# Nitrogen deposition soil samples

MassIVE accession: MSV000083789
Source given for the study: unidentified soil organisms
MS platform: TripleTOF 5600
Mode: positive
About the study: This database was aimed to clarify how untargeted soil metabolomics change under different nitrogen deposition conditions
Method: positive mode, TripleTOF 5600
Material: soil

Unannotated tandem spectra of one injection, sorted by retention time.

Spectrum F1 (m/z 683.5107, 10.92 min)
• 382.385|12
• 384.324|11
• 401.345|7
• 441.205|14
• 496.271|13
• 497.267|27
• 498.260|20
• 498.280|12
• 553.317|12
• 553.337|9
• 554.331|33
• 609.391|9
• 610.396|51
• 646.639|8
• 647.624|35
• 665.585|39
• 665.653|7
• 666.460|100

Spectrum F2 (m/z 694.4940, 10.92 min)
• 382.385|9
• 386.334|7
• 412.425|7
• 413.385|5
• 424.366|5
• 439.206|11
• 495.277|16
• 551.318|17
• 607.391|14
• 609.389|13
• 663.449|41
• 663.495|7
• 665.445|6
• 676.661|19
• 676.682|34
• 685.431|100
• 694.493|12

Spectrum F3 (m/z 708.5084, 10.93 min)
• 383.140|8
• 439.202|17
• 495.264|67
• 551.329|52
• 607.388|58
• 663.451|100
• 708.510|58

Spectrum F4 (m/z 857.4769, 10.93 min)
• 116.969|13
• 194.112|5
• 195.036|100
• 686.438|11
• 764.595|10
• 857.471|50

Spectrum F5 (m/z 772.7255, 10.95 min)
• 184.073|10
• 311.256|31
• 339.284|16
• 355.305|20
• 384.323|53
• 385.325|7
• 401.351|31
• 414.372|25
• 431.398|23
• 575.465|7
• 575.505|29
• 593.525|15
• 665.576|26
• 695.641|100
• 713.656|35
• 755.607|5

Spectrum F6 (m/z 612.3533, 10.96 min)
• 73.049|25
• 133.068|20
• 161.128|15
• 163.077|28
• 221.086|24
• 222.084|17
• 223.136|16
• 266.995|12
• 268.993|21
• 281.051|19
• 307.261|21
• 309.253|18
• 326.282|15
• 355.068|58
• 356.069|34
• 357.067|100
• 409.391|42
• 594.570|20

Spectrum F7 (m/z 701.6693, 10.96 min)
• 355.299|7
• 384.324|51
• 401.352|43
• 665.594|100
• 666.597|7
• 683.601|19

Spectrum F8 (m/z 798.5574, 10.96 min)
• 136.113|34
• 663.453|15
• 724.597|100
• 724.650|7
• 798.558|10

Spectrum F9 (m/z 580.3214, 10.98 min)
• 60.047|5
• 81.072|12
• 83.086|4
• 237.109|21
• 282.282|12
• 290.235|12
• 290.263|20
• 326.270|8
• 562.499|16
• 562.514|25
• 562.548|11
• 580.324|100

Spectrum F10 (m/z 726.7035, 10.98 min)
• 100.114|4
• 364.354|12
• 381.388|22
• 645.630|100
• 645.681|6
• 663.639|25
• 667.669|12
• 681.654|82
• 685.425|5
• 685.451|8
• 685.466|4

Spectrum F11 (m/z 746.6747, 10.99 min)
• 285.242|10
• 339.287|11
• 384.326|37
• 401.353|34
• 549.485|15
• 665.595|100
• 683.605|23
• 701.617|51
• 723.596|36

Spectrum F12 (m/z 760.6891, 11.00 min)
• 384.324|29
• 401.351|27
• 665.594|100
• 683.599|22
• 701.612|48
• 760.680|11

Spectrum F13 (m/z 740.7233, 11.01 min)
• 100.111|4
• 364.361|10
• 381.385|40
• 383.393|4
• 423.360|7
• 645.624|100
• 663.633|29
• 663.670|4
• 677.695|6
• 681.644|88
• 681.694|12
• 705.594|11

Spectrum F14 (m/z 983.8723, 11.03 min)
• 384.325|16
• 401.350|25
• 665.594|99
• 683.610|13
• 723.596|32
• 947.854|8
• 965.860|23
• 983.868|100

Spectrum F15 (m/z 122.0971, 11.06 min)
• 41.043|3
• 51.025|3
• 53.042|6
• 65.041|3
• 66.049|2
• 77.040|29
• 78.036|2
• 79.056|37
• 80.052|5
• 81.071|6
• 91.055|2
• 92.052|3
• 94.066|2
• 106.066|25
• 107.073|17
• 120.081|8
• 122.097|100

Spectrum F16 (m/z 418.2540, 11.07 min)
• 45.038|11
• 46.069|84
• 55.057|5
• 71.086|5
• 83.050|5
• 101.060|22
• 111.045|35
• 129.054|44
• 147.066|10
• 183.103|19
• 201.111|100
• 311.153|10
• 401.202|12
• 401.220|88
• 418.255|8

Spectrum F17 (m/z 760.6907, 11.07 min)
• 384.325|35
• 401.350|30
• 665.593|100
• 683.606|27
• 701.616|55

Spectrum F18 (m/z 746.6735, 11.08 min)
• 285.243|6
• 339.291|7
• 355.301|5
• 384.326|37
• 401.353|34
• 549.488|13
• 665.595|100
• 683.608|22
• 701.617|58
• 723.598|33
• 746.679|8

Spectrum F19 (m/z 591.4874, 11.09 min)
• 304.266|48
• 339.235|5
• 346.312|38
• 381.287|15
• 388.354|90
• 574.288|8
• 591.485|100

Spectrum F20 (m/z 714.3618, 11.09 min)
• 105.069|8
• 147.082|6
• 163.074|12
• 278.282|9
• 384.321|11
• 385.330|11
• 386.341|28
• 401.344|10
• 402.358|7
• 403.372|10
• 414.369|15
• 415.375|19
• 431.383|6
• 432.400|12
• 678.600|7
• 678.616|9
• 696.637|100
• 714.360|50

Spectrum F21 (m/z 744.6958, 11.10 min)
• 384.326|25
• 386.340|33
• 401.351|22
• 403.364|25
• 564.522|6
• 663.574|8
• 667.605|100
• 679.593|13
• 681.592|6
• 685.591|14
• 685.623|25
• 744.693|14

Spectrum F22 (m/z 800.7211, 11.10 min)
• 384.321|6
• 384.335|20
• 386.340|6
• 386.348|9
• 401.356|17
• 523.467|15
• 665.596|100
• 665.643|10
• 666.621|6
• 683.598|18
• 685.600|6
• 701.579|15
• 701.615|52
• 701.659|15
• 800.712|17

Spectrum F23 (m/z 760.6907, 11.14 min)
• 384.324|33
• 401.353|28
• 665.597|100
• 683.605|21
• 701.616|54
• 760.700|7

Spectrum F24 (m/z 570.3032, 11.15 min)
• 107.053|26
• 119.047|10
• 121.067|13
• 133.062|14
• 135.079|9
• 147.077|25
• 163.075|9
• 181.088|24
• 227.207|9
• 284.296|10
• 298.307|8
• 299.256|56
• 311.259|36
• 534.543|7
• 535.466|75
• 535.488|12
• 552.496|16
• 552.532|100

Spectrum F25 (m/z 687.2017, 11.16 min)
• 207.033|14
• 222.085|10
• 284.051|11
• 342.018|12
• 384.318|17
• 385.323|15
• 386.341|34
• 387.338|59
• 388.347|16
• 402.357|14
• 403.359|21
• 404.368|16
• 431.088|18
• 668.606|12
• 669.618|100
• 670.614|19
• 670.651|24
• 687.193|64

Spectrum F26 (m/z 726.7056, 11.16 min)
• 364.359|13
• 381.383|28
• 474.380|5
• 645.625|100
• 649.646|11
• 663.625|32
• 663.664|10
• 667.638|7
• 681.642|78
• 687.649|5

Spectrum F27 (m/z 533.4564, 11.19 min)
• 517.215|100

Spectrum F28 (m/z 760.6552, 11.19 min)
• 184.074|6
• 384.326|35
• 401.353|31
• 563.508|5
• 665.597|100
• 683.601|22
• 701.619|53
• 760.661|28

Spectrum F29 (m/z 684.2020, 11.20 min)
• 73.048|8
• 147.066|9
• 207.035|8
• 221.084|21
• 267.001|13
• 281.050|12
• 295.103|4
• 324.989|4
• 341.019|71
• 355.070|32
• 400.981|6
• 429.089|78
• 648.641|3
• 684.198|100

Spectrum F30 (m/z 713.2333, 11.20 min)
• 73.051|8
• 147.068|15
• 221.084|16
• 266.994|22
• 281.052|6
• 341.005|8
• 341.024|45
• 355.313|9
• 359.038|7
• 384.328|9
• 400.971|12
• 401.345|14
• 414.371|42
• 429.072|7
• 431.397|12
• 695.633|100
• 695.679|12
• 713.236|11

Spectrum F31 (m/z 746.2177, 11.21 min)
• 384.325|33
• 401.350|32
• 665.595|100
• 683.607|25
• 701.614|54

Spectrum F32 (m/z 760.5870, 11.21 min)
• 184.072|7
• 384.325|37
• 401.352|28
• 665.594|100
• 683.606|22
• 701.616|57
• 760.578|16

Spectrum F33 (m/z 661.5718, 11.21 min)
• 136.056|4
• 323.255|4
• 661.568|100

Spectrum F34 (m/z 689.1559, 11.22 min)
• 150.064|3
• 209.026|4
• 223.091|3
• 268.988|5
• 343.009|5
• 343.025|4
• 344.011|12
• 345.015|8
• 404.361|3
• 432.067|4
• 432.087|3
• 432.107|3
• 433.082|9
• 434.080|5
• 604.523|3
• 671.604|3
• 672.622|4
• 689.153|100

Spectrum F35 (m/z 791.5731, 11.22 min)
• 401.368|5
• 402.364|6
• 666.607|19
• 689.170|8
• 689.631|8
• 702.601|9
• 702.628|9
• 723.602|81
• 773.589|7
• 774.404|11
• 774.416|4
• 791.562|100

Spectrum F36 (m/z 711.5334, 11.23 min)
• 100.122|3
• 364.350|1
• 366.363|6
• 383.401|5
• 384.392|3
• 647.624|2
• 647.648|3
• 648.648|34
• 666.654|16
• 666.698|2
• 675.593|4
• 711.531|100

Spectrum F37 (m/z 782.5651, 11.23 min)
• 102.129|8
• 121.095|6
• 146.979|4
• 599.508|33
• 665.583|9
• 665.640|6
• 683.687|17
• 723.478|18
• 723.511|13
• 724.581|22
• 724.611|34
• 778.572|70
• 778.613|100

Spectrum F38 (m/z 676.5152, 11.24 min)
• 136.062|35
• 283.267|2
• 358.324|3
• 360.310|3
• 386.334|2
• 617.591|2
• 641.582|11
• 641.621|4
• 658.564|3
• 659.438|2
• 659.593|3
• 676.513|100

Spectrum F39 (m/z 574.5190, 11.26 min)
• 85.064|1
• 100.109|11
• 111.115|5
• 133.083|11
• 195.035|6
• 269.228|3
• 269.250|9
• 283.266|23
• 556.502|15
• 574.511|100

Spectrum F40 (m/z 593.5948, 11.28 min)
• 57.073|5
• 290.280|3
• 334.233|14
• 352.253|31
• 355.361|6
• 382.326|3
• 387.267|13
• 557.506|11
• 575.518|22
• 593.599|100

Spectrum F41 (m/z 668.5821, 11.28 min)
• 294.241|5
• 330.258|4
• 383.376|5
• 386.341|13
• 387.356|5
• 404.379|5
• 496.450|5
• 632.560|6
• 633.541|6
• 650.536|15
• 650.576|100
• 650.630|6
• 650.686|8
• 668.587|91

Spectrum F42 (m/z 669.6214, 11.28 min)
• 107.072|5
• 330.259|8
• 385.311|9
• 386.343|44
• 387.351|9
• 481.388|8
• 650.553|15
• 651.578|100
• 669.621|27

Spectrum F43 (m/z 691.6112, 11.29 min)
• 145.107|3
• 356.284|3
• 536.512|7
• 536.561|15
• 551.499|10
• 606.536|23
• 631.498|8
• 656.593|13
• 673.587|3
• 673.642|3
• 691.618|100

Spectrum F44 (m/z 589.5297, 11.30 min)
• 80.051|57
• 149.054|24
• 201.107|9
• 307.317|45
• 308.311|11
• 325.315|70
• 571.540|61
• 573.290|46
• 573.316|100

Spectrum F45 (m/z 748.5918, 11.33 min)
• 184.074|5
• 299.262|5
• 384.326|9
• 385.332|19
• 386.335|14
• 401.353|10
• 402.359|17
• 403.362|14
• 551.502|15
• 586.561|4
• 665.586|5
• 666.598|10
• 667.605|100
• 685.620|10
• 695.594|4
• 702.624|7
• 703.621|42
• 748.586|9

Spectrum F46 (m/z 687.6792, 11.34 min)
• 105.070|7
• 385.328|19
• 386.338|34
• 387.344|42
• 388.336|7
• 388.351|13
• 401.349|7
• 402.365|8
• 403.352|4
• 403.373|8
• 404.364|14
• 405.366|7
• 431.094|5
• 433.081|8
• 642.592|4
• 669.618|100
• 670.628|47

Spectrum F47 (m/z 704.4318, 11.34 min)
• 384.335|6
• 385.326|19
• 386.335|26
• 387.341|18
• 388.352|13
• 401.345|8
• 402.353|15
• 403.359|20
• 404.366|8
• 405.371|4
• 492.437|11
• 624.480|4
• 666.599|7
• 668.610|56
• 669.617|100
• 686.613|6
• 687.626|30
• 687.679|8

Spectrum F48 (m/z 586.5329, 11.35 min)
• 89.060|37
• 97.104|31
• 125.096|36
• 133.087|37
• 143.105|32
• 145.061|13
• 163.070|7
• 195.043|12
• 199.210|8
• 449.434|100
• 449.466|24
• 551.489|13
• 551.522|39
• 564.539|26
• 568.546|13
• 568.574|7
• 569.419|93

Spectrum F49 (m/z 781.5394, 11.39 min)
• 382.384|7
• 395.172|12
• 645.620|4
• 645.660|4
• 646.635|31
• 664.636|13
• 682.644|19
• 682.668|9
• 723.587|100
• 723.617|50
• 781.549|23

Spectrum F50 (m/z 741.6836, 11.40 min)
• 364.362|5
• 365.365|6
• 381.370|5
• 381.383|11
• 382.383|16
• 384.319|10
• 442.406|10
• 459.425|5
• 646.627|100
• 664.637|28
• 681.628|6
• 682.646|59
• 682.675|12
• 723.667|38
• 741.691|15

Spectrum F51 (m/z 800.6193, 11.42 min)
• 100.113|8
• 184.073|5
• 339.289|40
• 355.294|10
• 384.323|31
• 401.348|25
• 523.456|6
• 523.481|4
• 603.525|26
• 603.548|9
• 621.537|13
• 665.593|100
• 665.665|8
• 683.611|26
• 701.610|64
• 723.654|6
• 800.608|24

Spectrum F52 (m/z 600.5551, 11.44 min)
• 264.269|13
• 265.253|7
• 282.279|31
• 300.288|10
• 383.312|5
• 546.523|5
• 564.533|15
• 582.540|100
• 600.548|71

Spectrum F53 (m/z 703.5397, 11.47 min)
• 384.326|18
• 385.330|37
• 386.338|23
• 387.344|28
• 401.351|14
• 402.355|25
• 403.363|18
• 404.371|9
• 640.586|5
• 667.602|100
• 668.616|98
• 685.613|20
• 686.625|40

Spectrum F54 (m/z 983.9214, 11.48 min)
• 384.327|16
• 401.352|21
• 665.595|100
• 683.609|15
• 947.858|9
• 965.860|27

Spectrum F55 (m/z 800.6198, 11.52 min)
• 184.073|18
• 339.289|79
• 384.325|23
• 401.351|23
• 523.473|8
• 603.534|56
• 621.547|9
• 665.595|100
• 683.601|21
• 701.615|53
• 800.617|60

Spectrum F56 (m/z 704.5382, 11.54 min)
• 384.325|10
• 385.329|24
• 386.333|32
• 387.339|24
• 388.349|12
• 401.346|5
• 402.353|15
• 403.350|14
• 404.364|13
• 666.594|8
• 668.597|86
• 668.660|6
• 669.616|100
• 686.606|11
• 687.523|4
• 687.632|31
• 704.533|45

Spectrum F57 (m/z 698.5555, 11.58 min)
• 332.297|19
• 374.340|19
• 381.286|6
• 416.389|51
• 509.485|6
• 618.536|11
• 619.519|100
• 621.614|5
• 662.595|8
• 662.626|10
• 663.588|5
• 680.616|18
• 680.651|5

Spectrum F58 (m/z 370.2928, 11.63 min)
• 45.035|22
• 46.069|6
• 72.079|28
• 89.061|8
• 107.055|26
• 111.080|35
• 121.069|18
• 227.126|100
• 267.005|54

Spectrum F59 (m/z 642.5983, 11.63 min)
• 95.088|16
• 97.103|17
• 276.232|28
• 318.274|68
• 360.320|64
• 381.286|33
• 403.365|34
• 544.486|59
• 558.255|100
• 563.455|80
• 624.439|95
• 624.475|85
• 624.573|84

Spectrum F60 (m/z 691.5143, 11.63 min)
• 151.062|100
• 691.508|69

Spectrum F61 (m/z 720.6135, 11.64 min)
• 384.321|11
• 385.329|18
• 386.335|15
• 401.354|6
• 402.353|16
• 403.358|14
• 667.600|100
• 685.614|18
• 703.623|47
• 720.606|42

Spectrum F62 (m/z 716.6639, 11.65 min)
• 358.313|38
• 384.325|58
• 386.345|24
• 400.355|10
• 401.355|58
• 403.379|25
• 639.568|47
• 639.590|83
• 657.565|13
• 657.591|40
• 663.578|69
• 663.620|13
• 667.609|45
• 681.591|24
• 681.634|23
• 685.620|10
• 699.604|100
• 716.670|47

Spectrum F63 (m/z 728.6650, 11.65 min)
• 365.373|15
• 382.382|15
• 384.317|43
• 386.345|49
• 401.347|35
• 646.638|15
• 647.632|85
• 647.651|56
• 665.574|50
• 665.600|52
• 665.632|15
• 669.645|25
• 683.578|55
• 683.596|15
• 683.625|43
• 683.662|100
• 683.677|40
• 692.613|38

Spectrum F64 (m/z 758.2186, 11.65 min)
• 73.049|3
• 147.067|8
• 207.033|5
• 221.085|10
• 266.996|3
• 281.052|52
• 326.972|4
• 341.018|26
• 355.066|15
• 415.036|14
• 429.088|22
• 503.107|28
• 695.639|3
• 741.229|2
• 758.219|100

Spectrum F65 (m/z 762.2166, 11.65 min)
• 281.050|22
• 283.046|13
• 341.022|9
• 355.068|10
• 373.179|9
• 385.330|9
• 402.355|9
• 403.362|8
• 431.085|14
• 505.104|16
• 506.114|7
• 507.117|11
• 666.597|16
• 667.596|41
• 685.627|9
• 703.619|18
• 745.357|19
• 762.214|100

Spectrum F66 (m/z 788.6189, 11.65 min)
• 325.276|28
• 327.278|8
• 327.288|31
• 339.286|79
• 341.315|9
• 401.352|19
• 591.511|37
• 591.538|73
• 665.569|28
• 665.607|12
• 693.608|24
• 697.596|16
• 701.610|25
• 703.630|100
• 711.630|19
• 720.591|21
• 729.632|6
• 729.655|33

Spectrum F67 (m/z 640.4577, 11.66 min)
• 306.233|9
• 374.228|5
• 446.291|16
• 542.487|13
• 622.436|12
• 622.459|18
• 640.451|100

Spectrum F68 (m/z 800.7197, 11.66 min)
• 100.114|5
• 384.322|25
• 401.346|41
• 665.592|100
• 665.647|7
• 683.587|19
• 683.628|17
• 701.625|61
• 737.683|9
• 737.702|5
• 800.714|18

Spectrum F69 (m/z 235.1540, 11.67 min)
• 41.042|7
• 45.037|27
• 55.058|5
• 57.073|18
• 73.031|100
• 83.084|5
• 89.059|13
• 89.063|5
• 101.059|18
• 101.094|6

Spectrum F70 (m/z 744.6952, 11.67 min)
• 384.324|14
• 386.336|24
• 401.352|15
• 403.372|9
• 582.575|4
• 667.612|100
• 681.569|4
• 685.614|42
• 744.697|14

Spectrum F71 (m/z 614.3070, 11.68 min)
• 73.049|10
• 80.052|98
• 81.078|15
• 85.105|11
• 163.075|16
• 173.120|16
• 227.204|31
• 283.046|41
• 290.246|14
• 336.126|15
• 355.065|58
• 357.072|35
• 358.066|47
• 359.092|62
• 409.384|33
• 507.325|37
• 596.557|100
• 596.582|20

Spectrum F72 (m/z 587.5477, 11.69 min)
• 57.074|2
• 83.089|1
• 89.062|5
• 107.044|3
• 133.088|3
• 156.185|1
• 161.111|3
• 163.075|4
• 177.114|3
• 239.107|2
• 416.266|2
• 569.538|11
• 569.561|10
• 570.426|4
• 570.450|4
• 570.534|4
• 587.543|100

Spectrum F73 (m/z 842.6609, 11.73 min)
• 158.152|8
• 262.254|6
• 280.264|9
• 395.158|4
• 406.366|10
• 424.384|6
• 565.525|6
• 644.575|4
• 644.593|7
• 662.564|4
• 662.614|93
• 680.618|100
• 724.622|4
• 750.544|12

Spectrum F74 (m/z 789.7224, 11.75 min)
• 184.072|19
• 327.294|27
• 328.296|27
• 339.282|24
• 384.336|20
• 401.354|22
• 402.362|41
• 412.357|22
• 591.530|35
• 592.505|21
• 592.538|92
• 665.599|31
• 666.602|89
• 694.616|34
• 694.643|54
• 704.630|100
• 730.646|55
• 773.380|47
